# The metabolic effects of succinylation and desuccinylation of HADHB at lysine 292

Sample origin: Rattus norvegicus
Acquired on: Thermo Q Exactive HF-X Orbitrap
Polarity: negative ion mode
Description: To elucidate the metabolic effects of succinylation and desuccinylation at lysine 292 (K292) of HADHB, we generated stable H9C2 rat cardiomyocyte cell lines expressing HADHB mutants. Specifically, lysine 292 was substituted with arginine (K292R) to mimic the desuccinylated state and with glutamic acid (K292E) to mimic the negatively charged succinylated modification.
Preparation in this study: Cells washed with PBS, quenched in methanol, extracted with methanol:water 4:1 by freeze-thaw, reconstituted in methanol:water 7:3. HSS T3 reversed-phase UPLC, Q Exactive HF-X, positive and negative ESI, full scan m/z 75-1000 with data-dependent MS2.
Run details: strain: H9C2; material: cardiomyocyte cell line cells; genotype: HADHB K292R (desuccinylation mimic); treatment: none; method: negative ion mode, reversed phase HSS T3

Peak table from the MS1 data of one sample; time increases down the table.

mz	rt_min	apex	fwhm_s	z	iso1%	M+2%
225.0072	6.44	1.4e6	10	-	-	-
417.3216	6.44	1.2e6	17	-	-	-
267.1955	6.44	1.2e6	7	-	-	-
638.1443	6.44	9.5e5	7	-	-	-
147.0290	6.44	9.2e5	12	-	-	-
337.1319	6.44	8.9e5	4	-	-	-
151.0613	6.44	8.8e5	10	-	-	-
87.8401	6.44	6.1e5	28	-	-	-
764.5386	6.45	5.8e6	29	1	52	66
600.3256	6.45	5.7e6	17	1	34	-
687.5451	6.45	3.4e6	32	-	-	-
845.6082	6.45	2.0e6	22	-	-	-
360.0473	6.45	1.7e6	5	-	-	-
193.1591	6.45	1.6e6	8	-	-	-
864.5710	6.45	1.4e6	12	-	-	-
447.0628	6.45	1.3e6	10	-	-	-
725.5245	6.45	1.3e6	24	-	-	-
858.5172	6.45	1.1e6	13	-	-	-
787.5974	6.45	1.0e6	28	-	-	-
838.5644	6.45	1.0e6	6	-	-	-
361.0456	6.45	9.9e5	5	-	-	-
221.0665	6.45	8.6e5	12	-	-	-
87.0436	6.46	5.2e6	2	-	-	-
293.1965	6.46	3.4e6	7	-	-	-
737.5377	6.46	2.9e6	33	-	-	-
751.5470	6.46	2.2e6	28	-	-	-
242.0814	6.46	2.1e6	6	-	-	-
867.5951	6.46	1.9e6	29	-	-	-
435.0011	6.46	1.8e6	13	-	-	-
380.2790	6.46	1.7e6	7	-	-	-
740.5226	6.46	1.5e6	16	-	-	-
234.1489	6.46	1.4e6	5	-	-	-
173.0813	6.46	1.2e6	34	-	-	-
253.2171	6.46	9.6e5	28	-	-	-
825.5787	6.46	8.9e5	9	-	-	-
365.2664	6.46	8.2e5	11	-	-	-
211.1209	6.46	7.8e5	5	-	-	-
295.2634	6.46	6.8e5	5	-	-	-
255.1970	6.48	4.2e6	6	-	-	-
389.0747	6.48	3.5e6	10	1	35	32
178.1233	6.48	3.4e6	4	-	-	-
544.3068	6.48	3.3e6	7	1	28	-
165.0397	6.48	3.1e6	12	-	-	-
167.0195	6.48	2.8e6	7	-	-	-
215.1644	6.48	1.9e6	16	-	-	-
265.1286	6.48	1.7e6	5	-	-	-
742.5387	6.48	1.6e6	29	1	47	-
146.0363	6.48	1.2e6	5	-	-	-
161.0598	6.48	1.2e6	5	-	-	-
349.2159	6.48	1.1e6	7	-	-	-
794.5480	6.48	1.0e6	5	-	-	-
229.1442	6.48	8.2e5	4	-	-	-
112.9982	6.48	6.6e5	10	-	-	-
197.1182	6.48	6.4e5	6	-	-	-
604.1893	6.48	5.6e5	4	-	-	-
173.1175	6.48	5.3e5	7	-	-	-
87.0438	6.49	5.7e6	4	-	-	-
149.0088	6.49	1.6e6	10	-	-	-
243.0098	6.49	1.0e6	12	-	-	-
315.0569	6.49	8.6e5	11	-	-	-
177.0379	6.49	8.3e5	3	-	-	-
183.1021	6.49	7.9e5	13	-	-	-
583.3790	6.49	7.6e5	8	-	-	-
427.0504	6.49	7.3e5	8	-	-	-
190.9476	6.49	5.7e5	8	-	-	-
327.2173	6.50	4.3e6	10	1	25	-
866.5957	6.50	3.3e6	28	-	-	-
598.3096	6.50	2.6e6	31	-	-	-
247.2182	6.50	2.0e6	8	-	-	-
805.5771	6.50	1.9e6	30	-	-	-
253.1434	6.50	1.8e6	8	-	-	-
197.0958	6.50	1.8e6	5	-	-	-
309.2060	6.50	1.6e6	23	-	-	-
253.1805	6.50	1.3e6	10	-	-	-
241.0365	6.50	9.6e5	5	-	-	-
188.9508	6.50	9.1e5	8	-	-	-
265.0902	6.50	8.7e5	5	-	-	-
527.2998	6.50	8.3e5	5	-	-	-
136.9634	6.50	6.3e5	8	-	-	-
247.1329	6.50	5.1e5	6	-	-	-
242.2127	6.51	2.9e6	5	-	-	-
724.5186	6.51	2.9e6	4	-	-	-
841.5843	6.51	2.6e6	27	-	-	-
403.3627	6.51	2.0e6	5	-	-	-
293.1592	6.51	1.9e6	7	-	-	-
425.0517	6.51	1.4e6	8	-	-	-
225.0616	6.51	8.5e5	11	-	-	-
145.0858	6.51	6.4e5	6	-	-	-
450.2637	6.53	4.8e6	11	1	27	-
235.1695	6.53	1.6e6	5	-	-	-
400.3419	6.53	1.2e6	5	-	-	-
181.1590	6.53	1.1e6	4	-	-	-
528.2825	6.53	1.0e6	4	-	-	-
197.1539	6.53	7.0e5	5	-	-	-
815.5610	6.53	6.4e5	9	-	-	-
75.5576	6.53	5.8e5	3	-	-	-
409.2366	6.53	4.9e5	7	-	-	-
478.2937	6.54	4.6e6	11	1	25	-
263.1644	6.54	4.1e6	6	-	-	-
225.1486	6.54	3.5e6	13	1	15	-
208.0977	6.54	1.9e6	6	-	-	-
414.3583	6.54	1.1e6	6	-	-	-
201.9564	6.54	6.2e5	7	-	-	-
413.2288	6.55	2.6e6	12	-	-	-
413.1972	6.55	2.0e6	4	1	30	-
824.5739	6.55	1.3e6	4	-	-	-
435.2848	6.55	4.3e5	7	-	-	-
325.2010	6.56	3.7e6	5	-	-	-
229.2137	6.56	7.4e5	10	-	-	-
715.5069	6.56	6.4e5	8	-	-	-
669.3289	6.56	5.5e5	6	-	-	-
231.1598	6.58	4.7e6	5	1	14	-
466.3284	6.58	3.7e6	19	1	28	-
724.5289	6.58	3.0e6	7	-	-	-
775.5471	6.58	2.1e6	4	-	-	-
438.2634	6.58	1.2e6	4	-	-	-
225.0507	6.58	9.4e5	5	-	-	-
271.2282	6.58	8.8e5	8	-	-	-
279.2327	6.58	8.5e5	11	-	-	-
357.2272	6.58	7.4e5	7	-	-	-
699.5175	6.58	7.2e5	6	-	-	-
281.2107	6.58	6.5e5	4	-	-	-
421.3684	6.58	6.3e5	4	-	-	-
826.5983	6.58	5.9e5	9	-	-	-
106.0397	6.59	3.8e6	3	-	-	-
283.2493	6.59	1.6e6	13	-	-	-
249.1856	6.59	1.5e6	4	-	-	-
102.0186	6.59	1.3e6	26	-	-	-
809.5190	6.59	1.3e6	3	-	-	-
257.2116	6.59	1.2e6	7	-	-	-
219.1388	6.59	1.1e6	7	-	-	-
734.5130	6.59	1.0e6	17	-	-	-
492.3457	6.59	9.6e5	13	-	-	-
474.2852	6.59	7.6e5	4	-	-	-
752.5435	6.59	6.4e5	5	-	-	-
235.1338	6.60	5.4e6	5	-	-	-
241.1802	6.60	4.9e6	10	-	-	-
346.2264	6.60	1.8e6	5	-	-	-
207.1383	6.60	1.7e6	6	-	-	-
294.1795	6.60	1.4e6	9	-	-	-
132.8992	6.60	1.4e6	21	-	-	-
98.8262	6.60	1.3e6	3	-	-	-
325.2380	6.60	1.1e6	4	-	-	-
115.0026	6.60	9.8e5	18	-	-	-
411.1893	6.60	8.2e5	4	-	-	-
476.2790	6.61	4.4e6	9	1	33	-
454.3225	6.61	3.5e6	5	-	-	-
135.8939	6.61	2.6e6	24	-	-	-
286.1840	6.61	2.1e6	15	-	-	-
626.3436	6.61	1.3e6	7	-	-	-
297.2424	6.61	1.2e6	26	-	-	-
431.0318	6.61	1.1e6	13	-	-	-
133.0131	6.61	8.3e5	13	-	-	-
315.2539	6.63	5.6e6	12	-	-	-
183.1382	6.63	3.9e6	13	-	-	-
938.6320	6.63	2.2e6	4	-	-	-
275.1650	6.63	1.9e6	5	-	-	-
269.1211	6.63	1.6e6	3	-	-	-
211.0797	6.63	1.5e6	15	-	-	-
437.2696	6.64	4.4e6	6	-	-	-
97.0754	6.64	2.5e6	4	-	-	-
97.1872	6.64	2.0e6	4	-	-	-
534.3103	6.64	1.4e6	4	-	-	-
392.3461	6.64	1.2e6	5	-	-	-
137.8910	6.64	1.2e6	22	-	-	-
109.0872	6.65	5.5e6	6	-	-	-
872.6794	6.65	3.6e6	5	-	-	-
109.3337	6.65	3.5e6	6	-	-	-
475.3154	6.65	3.0e6	5	-	-	-
109.3384	6.65	2.5e6	4	-	-	-
434.3224	6.65	2.5e6	7	-	-	-
528.3086	6.65	2.1e6	4	-	-	-
764.6100	6.65	1.1e6	10	-	-	-
109.2103	6.65	9.7e5	6	-	-	-
457.2559	6.65	9.6e5	10	-	-	-
433.3161	6.66	3.6e6	5	-	-	-
509.3525	6.66	2.9e6	6	-	-	-
285.1160	6.66	1.8e6	10	-	-	-
174.0145	6.66	1.7e6	7	-	-	-
521.3517	6.66	1.7e6	7	-	-	-
229.1436	6.66	1.3e6	7	-	-	-
431.0973	6.66	1.2e6	11	-	-	-
349.0551	6.68	5.9e6	5	1	33	46
94.9794	6.69	5.8e6	5	-	-	-
578.3446	6.69	3.7e6	10	-	-	-
222.0759	6.69	3.0e6	5	-	-	-
92.0204	6.69	2.8e6	4	-	-	-
283.1909	6.69	1.5e6	9	-	-	-
433.9573	6.69	1.3e6	4	-	-	-
78.2687	6.69	1.3e6	5	-	-	-
93.9997	6.69	1.2e6	4	-	-	-
78.2711	6.69	1.2e6	6	-	-	-
257.1757	6.70	3.4e6	7	-	-	-
233.1176	6.70	1.6e6	4	-	-	-
582.3744	6.70	9.4e5	9	-	-	-
838.6961	6.71	2.9e6	4	-	-	-
229.1805	6.71	2.0e6	22	-	-	-
841.5834	6.71	1.2e6	13	-	-	-
464.2787	6.71	9.4e5	11	-	-	-
449.1068	6.71	8.8e5	9	-	-	-
142.0500	6.71	7.7e5	4	-	-	-
524.2970	6.73	6.0e6	3	-	-	-
255.1598	6.73	4.6e6	4	1	20	95
277.1444	6.73	4.1e6	7	-	-	-
687.5478	6.73	1.3e6	13	-	-	-
422.2659	6.73	1.3e6	4	-	-	-
417.3763	6.73	8.3e5	3	-	-	-
778.5524	6.73	7.6e5	8	-	-	-
281.1070	6.73	7.5e5	5	-	-	-
435.0011	6.73	6.5e5	7	-	-	-
88.0029	6.73	5.6e5	6	-	-	-
223.0972	6.74	3.7e6	4	-	-	-
628.3593	6.74	1.2e6	4	-	-	-
139.0753	6.74	1.1e6	4	-	-	-
187.0965	6.74	1.0e6	11	-	-	-
401.3450	6.74	7.8e5	4	-	-	-
239.1647	6.74	7.7e5	19	-	-	-
136.8617	6.74	7.4e5	15	-	-	-
805.5772	6.74	6.3e5	5	-	-	-
299.2217	6.75	4.7e6	7	1	17	-
868.6103	6.75	1.1e6	13	-	-	-
843.5920	6.75	1.1e6	5	-	-	-
716.5251	6.75	1.1e6	9	-	-	-
297.2065	6.75	8.8e5	8	-	-	-
392.2867	6.75	7.0e5	4	-	-	-
173.0810	6.75	6.9e5	7	-	-	-
125.0233	6.75	6.2e5	6	-	-	-
279.2327	6.75	4.5e5	6	-	-	-
271.2095	6.75	4.2e5	5	-	-	-
343.1683	6.76	3.1e6	4	-	-	-
267.1957	6.76	1.8e6	13	-	-	-
263.1647	6.76	1.1e6	8	-	-	-
307.1898	6.76	1.1e6	3	-	-	-
249.1493	6.76	1.0e6	7	-	-	-
885.5498	6.76	9.6e5	22	-	-	-
147.0290	6.76	7.7e5	8	-	-	-
561.4913	6.76	7.5e5	5	-	-	-
142.0194	6.76	7.3e5	10	-	-	-
307.1221	6.76	6.0e5	4	-	-	-
814.5618	6.76	5.8e5	3	-	-	-
135.0441	6.76	5.2e5	7	-	-	-
448.0626	6.76	5.0e5	7	-	-	-
279.1601	6.76	4.3e5	5	-	-	-
510.4956	6.78	3.2e6	5	-	-	-
582.5183	6.78	3.0e6	7	-	-	-
511.4997	6.78	2.0e6	5	-	-	-
494.2519	6.78	1.2e6	15	-	-	-
591.4632	6.78	1.2e6	5	-	-	-
345.1645	6.78	1.2e6	3	-	-	-
450.0468	6.78	9.5e5	10	-	-	-
465.3182	6.78	8.2e5	7	-	-	-
581.5153	6.78	7.9e5	5	-	-	-
508.4832	6.78	6.9e5	5	-	-	-
559.4827	6.78	6.7e5	3	-	-	-
227.2009	6.78	5.4e5	12	-	-	-
231.1387	6.78	5.2e5	3	-	-	-
169.1224	6.78	4.8e5	6	-	-	-
80.2793	6.78	4.6e5	6	-	-	-
388.1538	6.79	3.9e6	5	1	23	-
502.2938	6.79	3.6e6	8	1	28	-
391.0651	6.79	2.0e6	10	-	-	-
775.5498	6.79	1.4e6	6	-	-	-
252.0825	6.79	9.7e5	3	-	-	-
269.1210	6.79	9.5e5	26	-	-	-
323.1863	6.79	8.9e5	5	-	-	-
383.2062	6.80	1.9e6	4	-	-	-
353.1084	6.80	1.7e6	5	-	-	-
481.3120	6.80	1.6e6	9	-	-	-
209.1539	6.80	1.1e6	12	-	-	-
273.1348	6.80	5.8e5	3	-	-	-
255.1969	6.81	3.2e6	12	-	-	-
530.3009	6.81	1.4e6	3	-	-	-
97.0396	6.81	1.0e6	26	-	-	-
433.0333	6.81	8.5e5	5	-	-	-
257.2115	6.81	8.3e5	7	-	-	-
482.3089	6.81	7.6e5	10	-	-	-
115.0754	6.81	6.0e5	7	-	-	-
197.1539	6.83	4.1e6	10	-	-	-
302.0162	6.83	1.5e6	13	-	-	-
226.9960	6.83	1.1e6	10	-	-	-
714.5115	6.83	1.1e6	5	-	-	-
117.0546	6.83	6.9e5	9	-	-	-
303.0125	6.83	6.1e5	11	-	-	-
454.0305	6.83	5.5e5	5	-	-	-
215.1645	6.84	4.8e6	4	-	-	-
279.1860	6.84	2.6e6	4	-	-	-
389.2067	6.84	2.4e6	4	-	-	-
487.2895	6.84	1.5e6	31	-	-	-
312.2256	6.84	9.5e5	14	-	-	-
205.1595	6.84	8.1e5	3	-	-	-
306.0773	6.84	7.0e5	4	-	-	-
251.1289	6.84	5.0e5	8	-	-	-
541.0826	6.85	4.5e6	10	1	43	26
431.0306	6.85	2.9e6	12	1	41	-
449.0437	6.85	2.2e6	7	-	-	-
205.1231	6.85	1.7e6	4	-	-	-
220.1698	6.85	1.4e6	5	-	-	-
225.0610	6.85	9.1e5	13	-	-	-
311.1877	6.85	6.8e5	7	-	-	-
95.0240	6.85	6.4e5	10	-	-	-
114.0186	6.85	4.2e5	7	-	-	-
199.1327	6.85	4.2e5	8	-	-	-
106.9796	6.86	4.0e6	10	-	-	-
247.1870	6.86	2.3e6	4	-	-	-
501.0693	6.86	1.6e6	7	-	-	-
463.0942	6.86	1.1e6	4	-	-	-
109.0396	6.86	8.5e5	12	-	-	-
144.9907	6.86	7.9e5	14	-	-	-
220.1459	6.86	5.8e5	13	-	-	-
224.0277	6.88	3.3e6	12	-	-	-
241.0377	6.88	2.9e6	6	1	19	-
225.0250	6.88	2.2e6	6	-	-	-
499.0704	6.88	1.7e6	4	-	-	-
167.0194	6.88	1.3e6	5	-	-	-
225.0072	6.88	1.3e6	17	-	-	-
250.1440	6.88	1.0e6	10	-	-	-
194.9876	6.88	9.0e5	17	-	-	-
445.0833	6.88	8.7e5	8	-	-	-
598.3097	6.88	7.9e5	6	-	-	-
244.9842	6.89	3.8e6	55	-	-	-
344.9780	6.89	2.5e6	41	-	-	-
98.0237	6.89	2.1e6	24	-	-	-
149.0088	6.89	1.3e6	8	-	-	-
374.2574	6.89	1.2e6	4	-	-	-
241.0555	6.89	9.9e5	14	-	-	-
393.3367	6.89	7.5e5	5	-	-	-
247.1702	6.90	5.8e6	6	-	-	-
91.0211	6.90	3.6e6	4	-	-	-
371.0642	6.90	3.6e6	8	-	-	-
259.1909	6.90	3.1e6	5	-	-	-
180.9889	6.90	2.0e6	47	-	-	-
372.0661	6.90	1.7e6	8	-	-	-
303.2177	6.91	2.7e6	5	-	-	-
294.2152	6.91	1.8e6	7	-	-	-
301.1113	6.91	1.5e6	8	-	-	-
365.2664	6.91	8.4e5	11	-	-	-
113.0345	6.91	7.3e5	12	-	-	-
129.0374	6.91	6.6e5	4	-	-	-
580.3583	6.93	3.9e6	5	1	39	-
379.3136	6.93	3.3e6	4	-	-	-
347.2431	6.93	2.1e6	6	-	-	-
367.3588	6.93	1.7e6	19	-	-	-
262.1812	6.93	1.5e6	4	-	-	-
343.2850	6.93	1.5e6	9	-	-	-
505.0482	6.93	1.1e6	5	-	-	-
506.3237	6.93	9.3e5	8	-	-	-
103.0390	6.93	4.4e5	4	-	-	-
433.0641	6.94	5.4e6	3	1	42	32
165.0398	6.94	3.9e6	11	-	-	-
357.0120	6.94	3.2e6	4	-	-	-
297.2794	6.94	2.5e6	9	-	-	-
380.3188	6.94	2.5e6	3	-	-	-
377.0398	6.94	1.5e6	5	-	-	-
104.9463	6.94	1.3e6	7	-	-	-
211.1697	6.95	1.4e6	10	-	-	-
409.0223	6.96	3.4e6	5	1	42	65
280.9830	6.96	2.3e6	43	-	-	-
510.9968	6.96	2.0e6	7	1	49	-
134.8641	6.96	1.8e6	90	-	-	-
343.1691	6.96	9.3e5	4	-	-	-
509.3521	6.96	8.8e5	5	-	-	-
325.3111	6.96	7.8e5	10	-	-	-
75.0077	6.96	6.8e5	9	-	-	-
277.1448	6.98	5.6e6	4	1	16	-
528.3091	6.98	5.4e6	10	1	34	-
257.1312	6.98	4.3e6	8	1	19	-
325.2386	6.98	3.8e6	7	-	-	-
343.2064	6.98	3.3e6	4	-	-	-
472.3148	6.98	2.3e6	4	-	-	-
714.5115	6.98	1.5e6	5	1	38	-
333.2385	6.98	1.5e6	3	-	-	-
223.1697	6.98	1.5e6	8	-	-	-
137.0233	6.98	1.4e6	29	-	-	-
688.4875	6.98	1.3e6	4	-	-	-
188.9508	6.98	1.1e6	21	-	-	-
568.2651	6.98	1.1e6	15	-	-	-
143.0340	6.98	1.1e6	16	-	-	-
323.2214	6.98	9.3e5	15	-	-	-
321.2397	6.98	8.8e5	4	-	-	-
361.2019	6.98	8.6e5	7	-	-	-
443.2939	6.98	8.1e5	14	-	-	-
137.0345	6.98	7.9e5	25	-	-	-
251.0938	6.98	7.4e5	10	-	-	-
476.2768	6.98	7.4e5	6	-	-	-
227.1644	6.98	6.6e5	10	-	-	-
356.2636	6.98	6.2e5	6	-	-	-
766.5347	6.99	5.7e6	4	1	34	-
99.9246	6.99	5.6e6	6	-	-	-
195.0444	6.99	4.7e6	7	-	-	-
174.0144	6.99	4.1e6	6	-	-	-
769.5005	6.99	3.9e6	4	1	59	-
736.5294	6.99	3.8e6	4	-	-	-
300.1992	6.99	3.6e6	4	-	-	-
511.3019	6.99	3.5e6	4	-	-	-
795.5104	6.99	3.5e6	7	1	47	-
745.5000	6.99	3.4e6	4	-	-	-
284.2219	6.99	3.2e6	4	-	-	-
152.0012	6.99	3.2e6	9	-	-	-
435.3296	6.99	2.9e6	4	-	-	-
112.9362	6.99	2.7e6	6	-	-	-
